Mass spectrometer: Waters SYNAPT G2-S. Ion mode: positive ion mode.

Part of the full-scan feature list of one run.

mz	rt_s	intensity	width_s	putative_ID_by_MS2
175.132	264	4.4e2	24
817.673	264	2.2e2	17
539.241	264	1.3e2	15
1057.301	267	7.3e2	52
261.130	267	3.1e2	16
753.242	267	2.0e2	50
239.146	267	1.9e2	26
1129.308	269	4.4e2	13
83.084	269	4.0e2	17
349.328	269	2.0e2	9
181.107	271	7.6e2	31
100.111	271	6.0e2	84
259.282	271	3.4e2	29
1133.321	271	2.9e2	18
124.086	273	4.7e2	20
732.141	273	3.0e2	26
985.277	273	2.4e2	46
357.068	273	2.4e2	48
476.305	273	1.5e2	24
550.628	275	7.6e2	50
354.288	275	4.0e2	31
347.318	275	2.7e2	37
837.231	275	2.6e2	9
781.153	275	2.5e2	15
228.268	275	1.5e2	16
183.193	278	2.4e3	137
1054.299	278	1.5e3	33
1129.320	278	9.8e2	15
948.285	278	9.5e2	11
947.287	278	8.2e2	18
874.274	278	7.9e2	9
1022.308	278	7.5e2	17
752.233	278	7.1e2	28
1131.318	278	5.4e2	50
516.541	278	5.2e2	69
763.218	278	3.6e2	22
845.696	278	3.2e2	30
628.382	278	3.1e2	19
151.097	278	2.8e2	19
523.303	278	2.0e2	26
320.293	280	4.1e2	20
375.214	280	3.4e2	42
215.254	280	3.3e2	35
196.868	280	2.4e2	22
855.168	280	2.3e2	10
332.808	280	1.8e2	13
984.275	282	6.7e2	35
128.118	282	3.1e2	17
706.131	282	2.1e2	24
381.079	282	1.6e2	24
856.317	282	1.4e2	21
182.190	284	1.8e4	137	C12H24N+
836.234	284	6.7e2	15
364.321	284	4.8e2	52
693.183	284	3.5e2	74
1058.289	284	3.2e2	22
202.179	284	3.2e2	102
281.100	284	1.8e2	17
181.033	284	1.5e2	22
831.685	286	2.3e2	76
286.309	288	3.8e2	19
431.084	288	3.6e2	7
1054.299	291	1.0e3	74
111.091	291	7.0e2	28
365.158	291	3.7e2	9
82.996	291	2.6e2	22
120.982	291	2.3e2	15
149.023	293	4.2e2	19
268.263	293	1.7e2	28
306.308	295	4.4e2	35
409.283	295	4.1e2	21
732.137	295	3.1e2	33
429.239	295	3.1e2	65
136.086	295	2.2e2	10
843.681	295	2.0e2	16
211.143	295	1.9e2	26
895.716	295	1.8e2	28
897.730	295	1.5e2	8
613.188	297	3.1e2	24
1002.212	297	2.0e2	22
716.435	297	1.8e2	15
356.070	299	3.4e2	32
277.104	299	3.1e2	96
402.409	299	3.0e2	36
1059.296	299	2.7e2	105
672.910	299	2.1e2	22
192.124	299	1.9e2	17
628.382	301	3.9e2	9
191.143	301	3.9e2	15
984.288	301	3.2e2	9
606.371	301	2.8e2	46
368.425	301	2.8e2	50
217.104	301	2.5e2	35
422.472	301	1.9e2	22
694.924	301	1.7e2	28
516.243	304	3.2e2	61
327.381	304	2.5e2	32
1021.306	304	2.5e2	22
305.156	304	2.2e2	24
711.212	304	2.0e2	15
342.019	304	1.7e2	18
590.422	306	4.4e2	13
261.133	306	3.1e2	15
282.050	306	2.9e2	28
121.040	306	2.1e2	17
181.033	306	1.6e2	18
362.303	308	5.6e2	32
678.477	308	4.0e2	15
837.238	308	2.5e2	24
110.071	308	2.4e2	19
892.539	308	1.8e2	13
523.309	308	1.5e2	22
364.316	310	3.9e2	24
570.596	310	3.8e2	30
283.175	310	2.9e2	26
144.927	310	2.4e2	122
357.065	310	2.2e2	41
780.149	310	2.1e2	22
731.134	312	7.7e2	48
504.107	312	2.3e2	76
379.302	312	1.7e2	17
156.041	312	1.5e2	43
612.183	314	8.7e2	76
672.409	314	4.9e2	22
1058.288	314	3.2e2	15
655.383	314	2.8e2	19
803.653	314	2.5e2	30
873.267	317	3.1e2	35
845.698	317	3.0e2	56
732.147	317	2.4e2	20
1133.318	317	2.3e2	70
638.845	317	1.9e2	16
710.211	319	3.9e2	18
177.112	319	3.2e2	87
332.303	319	3.0e2	15
170.127	319	2.9e2	37
272.257	319	2.6e2	65
546.397	319	2.6e2	46
382.253	319	2.1e2	14
177.127	319	2.0e2	46
591.426	319	1.5e2	11
170.095	319	1.5e2	54
897.728	321	2.6e2	16
855.171	321	2.0e2	19
321.297	321	1.9e2	19
359.238	321	1.7e2	13
376.356	321	1.4e2	16
650.896	323	3.2e2	39
781.146	323	2.5e2	48
286.310	323	2.0e2	41
836.238	325	5.8e2	59
1128.324	325	4.8e2	20
460.476	325	3.8e2	47
349.328	325	2.8e2	37
356.073	325	2.8e2	9
332.361	325	2.6e2	18
779.152	325	2.6e2	24
158.095	325	2.2e2	42
112.895	325	2.1e2	71
399.251	329	4.0e2	74
171.148	329	3.3e2	63
136.087	329	2.4e2	20
153.113	329	2.1e2	22
388.393	329	2.1e2	11
305.159	329	1.5e2	13
429.088	331	7.5e2	34
619.868	331	2.5e2	18
363.308	332	3.7e2	15
985.282	332	2.5e2	32
831.685	332	2.2e2	37
360.290	332	2.2e2	23
166.107	332	1.8e2	17
609.380	332	1.6e2	28
83.085	332	1.2e2	9
430.440	332	1.1e2	15
150.112	334	2.1e2	54
149.081	334	2.0e2	26
479.276	334	1.9e2	48
612.179	336	7.3e2	22
911.255	336	2.5e2	92
772.235	336	1.6e2	20
575.844	336	1.5e2	15
983.280	338	9.7e2	78
523.299	338	2.4e2	22
488.512	338	2.2e2	50
856.314	338	2.1e2	41
402.410	342	2.9e2	39
716.436	342	2.6e2	26
378.300	342	2.4e2	39
567.335	342	2.3e2	17
409.181	344	2.6e2	56
611.356	344	2.4e2	20
857.694	344	2.2e2	11
332.354	346	5.6e2	24
546.399	346	4.3e2	24
590.426	346	3.0e2	50
261.130	346	2.8e2	72
283.171	346	2.5e2	24
897.730	346	1.8e2	13
91.053	346	1.7e2	13
1128.324	347	6.1e2	15
835.249	347	5.5e2	26
817.673	347	4.0e2	17
170.129	347	3.0e2	15
553.832	347	2.4e2	13
319.283	347	2.3e2	28
875.268	347	2.2e2	28
166.106	347	2.2e2	24
305.157	347	2.0e2	10
753.237	347	1.7e2	24
853.173	347	1.6e2	19
762.222	349	6.6e2	30
327.380	349	2.3e2	28
766.533	351	2.7e2	50
523.307	351	2.4e2	15
843.679	351	2.4e2	24
616.836	351	2.2e2	31
197.128	351	1.7e2	28
689.202	351	1.4e2	24
1056.311	355	6.9e2	18
139.914	355	2.9e2	45
780.155	355	2.9e2	28
124.023	355	2.6e2	13
711.210	355	2.4e2	52
620.370	355	1.9e2	30
672.907	355	1.4e2	9
1130.309	357	5.1e2	21
365.154	357	3.8e2	15
195.122	357	3.1e2	24
460.480	357	2.7e2	22
638.847	357	2.5e2	20
628.386	357	2.3e2	19
233.078	357	1.9e2	35
342.018	357	1.6e2	30
635.459	357	1.5e2	31
356.070	359	3.2e2	72
162.111	359	2.9e2	34
432.276	359	1.9e2	11
382.255	359	1.8e2	19
1132.319	360	4.7e2	17
873.267	360	4.4e2	33
831.685	360	3.8e2	19
283.176	360	2.3e2	56
837.240	360	2.3e2	43
288.254	360	2.2e2	11
721.502	360	2.0e2	26
575.843	360	1.9e2	39
364.320	362	4.7e2	22
584.354	362	4.2e2	18
335.338	362	4.1e2	13
330.315	362	2.7e2	39
628.881	362	2.6e2	44
112.895	362	2.0e2	22
655.385	362	1.7e2	15
431.083	362	1.7e2	34
608.386	362	1.5e2	13
983.285	364	5.9e2	9
562.341	364	3.4e2	24
128.117	364	1.6e2	13
687.209	368	7.0e2	11
762.213	368	6.6e2	19
362.300	368	3.6e2	16
430.087	368	2.8e2	24
371.228	368	1.9e2	16
125.082	368	1.6e2	20
564.358	370	2.6e2	57
83.085	370	2.0e2	15
153.113	370	2.0e2	35
504.108	370	1.8e2	30
612.179	372	7.0e2	20
652.411	372	2.9e2	24
501.286	372	1.3e2	19
948.281	373	2.8e2	30
875.267	373	2.6e2	35
286.309	373	2.2e2	16
874.270	373	2.1e2	17
722.507	375	4.2e2	20
171.152	375	2.4e2	11
282.052	375	1.8e2	32
696.435	375	1.4e2	17
111.091	379	7.0e2	15
347.314	379	3.8e2	48
364.323	379	3.7e2	20
151.098	379	3.4e2	26
121.039	379	3.4e2	52
360.288	379	2.7e2	24
136.086	379	1.7e2	22
399.246	381	3.2e2	13
985.271	381	2.7e2	63
590.421	381	2.6e2	17
327.379	381	2.2e2	15
285.335	381	2.0e2	24
178.872	381	1.7e2	52
752.236	383	7.6e2	10
733.136	383	1.8e2	22
381.079	383	1.2e2	13
365.157	385	3.2e2	39
277.104	385	3.2e2	22
682.875	385	2.9e2	17
547.401	385	1.8e2	37
270.104	385	1.7e2	30
650.897	387	2.3e2	24
845.689	387	1.8e2	15
1059.303	387	1.8e2	24
139.913	387	1.7e2	44
114.892	387	1.2e2	17
453.210	388	2.9e2	39
431.088	388	2.2e2	28
597.856	388	2.2e2	24
422.472	388	1.9e2	39
268.263	388	1.6e2	29
857.695	388	1.4e2	24
567.330	392	3.7e2	29
516.546	392	3.7e2	11
231.250	392	2.6e2	28
871.711	392	2.4e2	44
837.239	392	2.4e2	50
196.877	392	2.2e2	11
286.309	392	2.1e2	20
59.060	392	1.7e2	24
672.408	394	6.0e2	21
688.200	394	3.8e2	55
520.334	394	2.6e2	24
316.283	394	2.4e2	33
124.023	396	1.9e2	20
306.304	398	4.2e2	23
378.299	398	2.5e2	35
381.081	398	2.3e2	17
365.325	398	2.3e2	21
409.185	398	1.8e2	20
731.129	400	3.5e2	24
606.373	400	3.2e2	28
89.059	400	2.3e2	18
608.387	400	2.2e2	20
341.016	401	5.6e2	9
1131.319	401	5.4e2	89
197.114	401	1.4e2	22
634.447	405	3.7e2	35
672.909	405	3.1e2	11
162.113	405	1.9e2	22
217.104	407	3.6e2	26
359.240	407	2.3e2	35
843.685	407	1.5e2	17
537.164	409	4.3e2	33
402.409	409	4.2e2	37
288.254	409	2.3e2	28
687.205	411	8.2e2	22
409.286	411	4.1e2	11
382.253	411	2.6e2	24
682.876	411	2.0e2	21
333.016	411	1.6e2	26
128.118	413	2.1e2	18
177.127	413	2.1e2	15
606.872	413	1.6e2	24
873.266	416	9.0e2	11
949.287	416	7.8e2	15
948.292	416	7.1e2	13
332.303	416	2.6e2	17
163.097	416	2.0e2	11
488.509	416	1.8e2	18
817.661	418	5.0e2	9
853.175	420	1.5e2	17
277.106	422	6.5e2	11
375.216	422	5.4e2	8
363.309	422	3.2e2	43
639.349	422	2.6e2	28
